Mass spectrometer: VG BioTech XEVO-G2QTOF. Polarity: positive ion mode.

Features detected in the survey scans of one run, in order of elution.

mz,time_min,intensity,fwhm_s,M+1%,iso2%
139.984,7.36,2.0e2,1,-,-
128.949,7.36,1.9e2,3,-,-
140.996,7.36,1.5e2,1,-,-
185.158,7.36,1.5e2,1,-,-
253.218,7.36,1.5e2,6,-,-
89.509,7.36,1.3e2,2,-,-
91.506,7.37,1.8e2,2,-,-
158.959,7.38,3.3e2,1,-,-
142.124,7.38,1.8e2,2,-,-
149.935,7.38,1.1e2,1,-,-
186.980,7.38,2.7e2,4,-,-
112.519,7.38,2.1e2,2,-,-
188.959,7.38,1.2e2,4,-,-
213.190,7.39,1.1e2,3,-,-
182.984,7.39,2.0e2,7,-,-
163.036,7.39,1.4e2,1,-,-
163.040,7.40,1.8e2,3,-,-
293.186,7.40,1.9e2,1,-,-
267.173,7.40,2.0e2,3,-,-
130.966,7.41,1.6e2,5,-,-
171.147,7.41,1.1e2,3,-,-
148.059,7.41,1.6e2,4,-,-
99.080,7.41,1.2e2,6,-,-
141.984,7.41,1.1e2,2,-,-
184.987,7.42,3.1e2,4,-,-
139.988,7.42,2.9e2,9,-,-
190.958,7.45,1.5e2,5,-,-
149.930,7.45,1.5e2,5,-,-
261.052,7.46,3.2e2,5,-,-
113.016,7.46,2.5e2,5,-,-
293.210,7.47,1.2e2,5,-,-
128.952,7.48,1.2e2,8,-,-
188.957,7.48,1.6e2,3,-,-
130.965,7.48,1.5e2,4,-,-
581.326,7.48,1.4e2,3,-,-
89.506,7.49,1.2e2,4,-,-
153.127,7.50,2.0e2,2,-,-
148.061,7.50,1.6e2,2,-,-
251.202,7.51,1.1e2,3,-,-
140.995,7.51,1.5e2,2,-,-
